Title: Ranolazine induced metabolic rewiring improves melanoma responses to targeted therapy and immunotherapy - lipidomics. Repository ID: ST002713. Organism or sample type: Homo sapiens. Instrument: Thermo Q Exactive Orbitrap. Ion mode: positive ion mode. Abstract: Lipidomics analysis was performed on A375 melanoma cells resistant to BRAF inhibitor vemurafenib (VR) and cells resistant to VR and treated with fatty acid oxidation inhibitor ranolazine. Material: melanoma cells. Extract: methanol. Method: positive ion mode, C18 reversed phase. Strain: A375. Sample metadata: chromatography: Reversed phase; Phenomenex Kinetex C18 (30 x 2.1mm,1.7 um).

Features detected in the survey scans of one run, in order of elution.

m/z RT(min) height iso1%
517.3496 1.93 4.0e4 -
554.1763 1.95 2.8e5 -
745.6120 1.95 1.7e5 49
479.2971 1.95 1.5e5 -
311.2950 1.95 1.3e5 -
493.3126 1.95 1.3e5 -
397.1842 1.95 8.8e4 -
411.2000 1.95 8.0e4 -
423.3839 1.95 7.3e4 -
135.0806 1.95 7.1e4 -
593.3648 1.95 6.8e4 -
575.3559 1.95 6.8e4 -
420.3322 1.95 6.6e4 -
309.2792 1.95 6.4e4 -
323.1851 1.95 6.1e4 -
255.1957 1.95 5.4e4 -
511.4483 1.95 5.3e4 -
451.3019 1.95 5.0e4 -
405.3353 1.95 4.9e4 -
515.2981 1.95 4.8e4 -
267.2323 1.95 4.6e4 -
423.2141 1.95 4.6e4 -
409.2571 1.95 4.3e4 -
523.3237 1.95 4.1e4 -
201.1126 1.95 4.1e4 -
435.2701 1.97 3.3e5 -
371.1013 1.97 3.2e5 -
509.3077 1.97 1.0e5 -
419.2400 1.97 9.7e4 -
457.2407 1.97 9.5e4 -
477.3179 1.97 6.9e4 -
411.2250 1.97 6.2e4 -
513.4270 1.97 4.7e4 -
397.2211 1.97 4.6e4 -
487.2663 1.97 4.6e4 -
609.3601 1.97 4.4e4 -
351.2157 1.97 4.4e4 -
577.3352 1.97 4.3e4 -
501.2831 1.97 3.9e4 -
473.2261 2.00 1.1e5 -
228.2326 2.00 6.5e4 -
345.1523 2.00 6.3e4 -
321.2407 2.00 5.4e4 -
267.1206 2.00 5.3e4 -
269.2477 2.02 1.2e5 -
753.6167 2.02 1.1e5 -
178.1228 2.02 6.0e4 -
393.2605 2.02 4.0e4 -
339.2897 2.04 2.9e5 -
265.2528 2.04 2.4e5 -
439.2664 2.04 1.5e5 27
375.2488 2.04 9.9e4 -
193.1225 2.04 9.5e4 -
339.1423 2.04 7.3e4 -
251.2009 2.04 6.6e4 -
223.1695 2.04 6.5e4 -
369.1891 2.04 6.3e4 -
569.4894 2.04 6.2e4 -
228.1598 2.04 6.1e4 -
385.2213 2.04 5.5e4 -
381.2270 2.04 5.1e4 -
281.1374 2.04 4.9e4 -
337.1624 2.04 4.9e4 -
493.2758 2.04 4.6e4 -
401.2649 2.04 4.5e4 -
265.2166 2.04 4.5e4 -
345.1902 2.04 4.3e4 -
149.1326 2.04 3.9e4 -
327.2898 2.06 2.7e5 -
345.3001 2.06 2.1e5 -
436.2708 2.06 1.6e5 -
475.3019 2.06 1.5e5 -
478.3168 2.06 1.4e5 -
539.4789 2.06 1.4e5 -
451.2652 2.06 1.2e5 -
403.2441 2.06 1.2e5 -
141.0911 2.06 8.9e4 -
195.1231 2.06 8.5e4 -
295.1153 2.06 8.2e4 -
185.1175 2.06 7.2e4 -
343.1735 2.06 7.0e4 -
385.1838 2.06 7.0e4 -
151.1119 2.06 6.5e4 -
302.1966 2.06 6.0e4 -
301.1645 2.06 6.0e4 -
527.4428 2.06 5.6e4 -
281.0997 2.06 5.5e4 -
445.2330 2.06 5.3e4 -
219.1382 2.06 5.2e4 -
427.2310 2.06 4.8e4 -
183.1382 2.06 4.5e4 -
573.3401 2.06 4.5e4 -
293.1743 2.06 4.4e4 -
224.1284 2.06 4.3e4 -
219.0907 2.06 4.2e4 -
191.1432 2.06 4.2e4 -
221.1539 2.06 4.2e4 -
311.1104 2.06 4.1e4 -
395.1685 2.06 3.7e4 -
455.3348 2.08 3.3e5 -
415.3419 2.08 2.5e5 -
363.2526 2.08 1.5e5 -
433.2547 2.08 1.4e5 -
377.2288 2.08 1.2e5 -
459.2702 2.08 1.2e5 -
421.2545 2.08 1.2e5 -
423.2705 2.08 1.1e5 -
531.3287 2.08 1.0e5 -
341.1575 2.08 9.4e4 -
353.1581 2.08 8.8e4 -
381.1891 2.08 7.3e4 -
355.1740 2.08 7.0e4 -
407.2391 2.08 6.9e4 -
417.3369 2.08 6.8e4 -
304.1755 2.08 6.5e4 -
505.2762 2.08 6.2e4 -
311.1471 2.08 5.9e4 -
346.2234 2.08 5.8e4 -
299.1486 2.08 5.7e4 -
199.1332 2.08 5.4e4 -
139.1232 2.08 5.3e4 -
583.5051 2.08 4.9e4 -
271.1152 2.08 4.9e4 -
239.0890 2.08 4.6e4 -
395.2404 2.08 4.3e4 -
433.2909 2.08 4.2e4 -
360.2378 2.08 3.7e4 -
438.2441 2.10 1.6e5 -
408.3084 2.10 1.3e5 -
417.2598 2.10 1.2e5 -
209.1539 2.10 9.2e4 -
283.1157 2.10 6.7e4 -
297.1312 2.10 6.4e4 -
385.2348 2.10 6.1e4 -
211.1695 2.10 5.6e4 -
193.1590 2.10 5.4e4 -
285.1319 2.10 4.4e4 -
401.2288 2.10 4.4e4 -
228.1962 2.12 2.8e5 -
244.1910 2.12 1.1e5 -
365.2289 2.12 9.3e4 -
375.2128 2.12 7.0e4 -
271.2271 2.12 7.0e4 -
345.2025 2.12 5.8e4 -
719.5605 2.14 3.0e5 34
284.2950 2.14 2.3e5 -
754.6360 2.14 1.9e5 -
1023.6522 2.14 7.5e4 -
393.2982 2.14 7.5e4 -
395.3889 2.17 2.6e5 37
223.1330 2.17 7.0e4 -
253.2165 2.17 6.2e4 -
982.6234 2.17 5.8e4 -
399.3263 2.17 5.7e4 -
469.2768 2.17 5.3e4 -
293.2105 2.17 4.4e4 -
134.4868 2.19 3.0e5 -
557.4426 2.19 2.9e5 -
763.5659 2.19 2.8e5 59
221.2225 2.19 2.6e5 -
264.2731 2.19 2.5e5 -
818.5657 2.19 2.4e5 -
326.3052 2.19 1.5e5 -
417.3686 2.19 1.5e5 -
283.2634 2.19 1.3e5 -
741.6406 2.19 1.2e5 -
549.3388 2.19 1.2e5 -
399.1777 2.19 1.2e5 -
714.6057 2.19 1.1e5 -
217.1069 2.19 1.0e5 -
362.2173 2.19 1.0e5 -
395.2263 2.19 9.2e4 -
513.3012 2.19 9.2e4 -
279.2321 2.19 8.6e4 -
802.5888 2.19 8.4e4 -
237.1850 2.19 8.3e4 -
392.2279 2.19 8.2e4 -
801.6743 2.19 8.0e4 -
239.1280 2.19 7.9e4 -
729.4326 2.19 7.2e4 -
139.1118 2.19 7.2e4 -
367.3364 2.19 7.1e4 -
225.1487 2.19 7.0e4 -
239.1643 2.19 7.0e4 -
297.1696 2.19 6.6e4 -
545.3085 2.19 6.6e4 -
169.1225 2.19 6.6e4 -
355.2853 2.19 6.5e4 -
207.1382 2.19 6.3e4 -
441.2249 2.19 6.3e4 -
412.4149 2.19 5.9e4 -
295.2272 2.19 5.9e4 -
199.1695 2.19 5.8e4 -
149.0963 2.19 5.7e4 -
483.2728 2.19 5.2e4 -
393.3724 2.19 5.1e4 -
603.3500 2.19 5.1e4 -
201.1123 2.19 5.0e4 -
212.1283 2.19 5.0e4 -
625.5167 2.19 4.4e4 -
